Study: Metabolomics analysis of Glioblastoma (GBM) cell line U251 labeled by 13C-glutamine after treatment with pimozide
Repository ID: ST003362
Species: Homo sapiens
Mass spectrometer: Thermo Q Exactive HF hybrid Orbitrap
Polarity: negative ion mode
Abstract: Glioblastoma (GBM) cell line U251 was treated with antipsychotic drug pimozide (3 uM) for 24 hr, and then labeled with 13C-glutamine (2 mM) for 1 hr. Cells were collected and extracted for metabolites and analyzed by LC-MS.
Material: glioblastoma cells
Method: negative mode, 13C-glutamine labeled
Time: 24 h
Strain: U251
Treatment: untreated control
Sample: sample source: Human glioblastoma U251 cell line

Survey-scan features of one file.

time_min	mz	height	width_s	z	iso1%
6.18	177.837	2.0e5	7	-	-
6.18	170.833	1.6e5	4	-	-
6.19	136.024	7.9e5	6	-	-
6.19	162.023	6.5e5	6	-	-
6.19	263.963	1.9e5	2	-	-
6.19	191.020	1.2e6	6	1	11
6.19	227.985	4.5e5	5	-	-
6.19	184.020	4.2e5	4	-	-
6.19	194.029	2.4e5	5	-	-
6.19	218.067	1.7e5	2	-	-
6.19	340.940	1.6e5	2	-	-
6.19	197.999	1.5e5	2	-	-
6.20	134.018	5.0e5	6	-	-
6.20	228.980	3.9e5	4	-	-
6.20	244.995	3.4e5	3	-	-
6.20	264.959	2.0e5	3	-	-
6.20	344.994	1.5e5	2	-	-
6.20	262.962	1.5e6	3	-	-
6.20	135.021	7.7e5	7	-	-
6.20	195.034	5.6e5	4	-	-
6.20	167.837	5.4e5	7	-	-
6.20	175.044	5.2e5	5	-	-
6.20	115.004	4.3e5	6	-	-
6.20	261.966	3.8e5	3	-	-
6.20	338.943	3.1e5	4	-	-
6.20	169.834	7.1e5	6	-	-
6.20	193.027	2.5e5	4	-	-
6.20	356.993	2.2e5	3	-	-
6.20	303.966	2.1e5	4	-	-
6.20	342.925	1.6e5	2	-	-
6.20	167.011	1.6e5	2	-	-
6.21	175.840	5.8e5	9	-	-
6.21	309.112	5.6e5	4	-	-
6.21	171.832	3.8e5	6	-	-
6.21	178.834	2.1e5	7	-	-
6.21	354.998	1.8e5	2	-	-
6.21	234.850	1.8e5	9	-	-
6.21	196.036	1.7e5	3	-	-
6.22	203.067	1.2e6	6	1	9
6.22	173.057	2.8e5	7	-	-
6.22	247.093	1.9e5	2	-	-
6.22	170.848	3.1e5	10	-	-
6.22	239.044	2.4e5	5	-	-
6.22	80.975	3.2e5	2	-	-
6.24	168.833	1.9e5	4	-	-
6.24	177.845	1.8e5	6	-	-
6.25	434.123	2.6e5	5	-	-
6.26	144.030	1.3e6	11	1	5
6.26	401.134	1.5e5	2	-	-
6.27	255.054	2.3e5	2	-	-
6.27	616.161	4.0e5	19	-	-
6.28	156.866	5.3e5	21	-	-
6.28	223.020	1.8e5	8	-	-
6.29	612.148	2.2e5	9	-	-
6.30	258.818	9.7e5	16	-	-
6.30	260.815	3.4e5	10	-	-
6.30	219.845	7.5e5	22	-	-
6.30	221.842	4.4e5	22	-	-
6.31	256.822	1.0e6	11	-	-
6.31	253.826	8.6e5	11	-	-
6.31	611.145	7.9e5	20	-	-
6.31	505.987	4.6e5	53	-	-
6.31	168.078	3.0e5	2	-	-
6.31	232.853	2.5e5	9	-	-
6.31	315.833	1.7e5	4	-	-
6.34	146.082	4.4e5	2	-	-
6.34	245.078	3.6e5	10	-	-
6.34	196.074	7.9e5	2	-	-
6.34	187.109	2.8e5	4	-	-
6.34	198.071	2.8e5	2	-	-
6.35	168.832	1.9e5	1	-	-
6.35	126.020	4.9e5	11	-	-
6.35	267.016	4.6e5	5	-	-
6.35	364.889	3.6e5	6	-	-
6.35	149.047	2.2e5	4	-	-
6.35	165.034	2.0e5	2	-	-
6.36	150.023	4.2e5	4	-	-
6.36	138.056	2.9e5	1	-	-
6.36	178.073	2.3e5	3	-	-
6.36	218.033	2.0e5	2	-	-
6.36	130.996	1.6e5	1	-	-
6.36	166.051	5.0e5	2	-	-
6.36	167.019	6.4e5	12	-	-
6.36	299.819	2.7e5	6	-	-
6.36	272.882	1.7e5	2	-	-
6.36	306.076	1.6e5	2	-	-
6.36	333.799	4.5e5	7	-	-
6.36	193.026	1.9e5	7	-	-
6.36	235.919	1.6e5	3	-	-
6.37	304.962	1.5e6	8	-	-
6.37	362.933	8.4e5	4	-	-
6.37	154.869	8.2e5	21	-	-
6.37	227.985	7.2e5	8	-	-
6.37	335.796	5.2e5	7	-	-
6.37	297.822	4.0e5	6	-	-
6.37	369.132	3.2e5	8	-	-
6.37	342.997	2.8e5	4	-	-
6.37	364.929	2.7e5	4	-	-
6.37	249.110	2.7e5	3	-	-
6.37	337.793	2.6e5	3	-	-
6.37	170.997	2.5e5	3	-	-
6.37	276.913	2.1e5	1	-	-
6.37	415.174	1.6e5	1	-	-
6.37	344.922	1.5e5	2	-	-
6.37	179.056	1.5e5	3	-	-
6.37	366.885	6.5e5	5	1	22
6.37	278.910	1.8e5	1	-	-
6.37	116.072	1.5e6	3	-	-
6.37	244.996	4.7e5	8	-	-
6.38	284.956	3.7e5	8	-	-
6.38	320.977	2.7e5	7	-	-
6.38	275.053	3.6e5	6	-	-
6.38	330.919	2.6e5	2	-	-
6.38	290.904	1.5e6	9	1	14
6.38	96.969	9.9e5	13	-	-
6.38	234.920	8.2e5	10	-	-
6.38	303.966	7.2e5	7	-	-
6.38	289.907	5.9e5	10	-	-
6.38	174.947	3.8e5	4	-	-
6.38	213.926	3.4e5	9	-	-
6.38	344.994	3.0e5	4	-	-
6.38	354.998	2.8e5	8	-	-
6.38	356.994	2.4e5	6	-	-
6.38	236.916	2.3e5	9	-	-
6.38	128.999	2.2e5	3	-	-
6.38	414.964	2.1e5	4	-	-
6.38	314.905	1.6e5	1	-	-
6.39	162.023	1.1e6	7	-	-
6.39	184.985	5.6e5	23	-	-
6.39	154.947	5.1e5	11	-	-
6.39	165.836	4.0e5	11	-	-
6.39	151.874	3.8e5	20	-	-
6.39	368.881	3.5e5	5	-	-
6.39	242.999	2.7e5	8	-	-
6.39	312.908	2.5e5	1	-	-
6.39	252.941	1.9e5	3	-	-
6.39	134.943	1.8e5	5	-	-
6.39	363.933	2.0e5	2	-	-
6.39	232.924	8.4e5	5	-	-
6.39	287.911	6.2e5	5	-	-
6.39	320.062	2.7e5	7	-	-
6.39	168.833	2.0e5	2	-	-
6.39	189.040	1.7e5	1	-	-
6.39	300.997	5.6e5	10	1	11
6.39	393.278	2.4e5	2	-	-
6.39	265.020	1.9e5	1	-	-
6.39	233.924	1.5e5	1	-	-
6.40	175.953	2.5e5	10	-	-
6.40	357.132	2.6e5	8	-	-
6.40	173.957	1.7e5	2	-	-
6.40	225.989	5.9e5	9	-	-
6.41	132.868	1.0e6	25	-	-
6.41	195.905	4.0e5	9	-	-
6.41	158.046	2.1e5	7	-	-
6.41	316.082	4.5e5	2	-	-
6.41	443.168	1.8e5	4	-	-
6.41	305.017	1.7e5	2	-	-
6.41	192.911	1.6e5	6	-	-
6.42	196.902	2.9e5	8	-	-
6.42	170.833	2.9e5	6	-	-
6.42	121.029	2.5e5	4	-	-
6.42	318.079	1.5e5	2	-	-
6.42	125.873	3.6e5	4	-	-
6.42	259.059	2.7e5	2	-	-
6.42	161.045	2.4e5	8	-	-
6.42	324.914	1.7e5	3	-	-
6.43	207.836	6.8e5	4	-	-
6.43	378.974	4.5e5	7	1	21
6.43	168.991	3.3e5	6	-	-
6.43	214.923	3.1e5	9	-	-
6.43	72.993	2.4e5	2	-	-
6.43	197.999	2.2e5	6	-	-
6.43	105.019	1.5e5	5	-	-
6.43	338.943	1.4e6	4	1	20
6.43	137.892	7.6e5	12	-	-
6.43	264.959	3.1e5	8	-	-
6.43	231.931	2.3e5	2	-	-
6.43	88.988	1.8e5	3	-	-
6.43	173.045	1.7e5	3	-	-
6.43	100.933	1.4e6	9	-	-
6.43	157.863	8.5e5	21	-	-
6.43	115.921	6.4e5	9	-	-
6.43	213.880	5.0e5	17	-	-
6.43	158.952	4.6e5	5	-	-
6.43	132.923	4.2e5	10	-	-
6.43	209.834	2.3e5	3	-	-
6.43	119.073	2.1e5	1	-	-
6.43	127.870	2.0e5	3	-	-
6.43	306.959	1.9e5	1	-	-
6.43	175.025	1.8e5	2	-	-
6.43	277.050	1.5e5	2	-	-
6.43	205.840	7.3e5	4	-	-
6.43	228.980	5.1e5	8	-	-
6.43	195.033	4.8e5	7	-	-
6.43	364.081	4.6e5	4	-	-
6.43	138.890	2.5e5	4	-	-
6.43	230.007	2.4e5	4	-	-
6.43	431.169	2.3e5	3	-	-
6.43	215.877	2.2e5	3	-	-
6.43	191.083	1.6e5	3	-	-
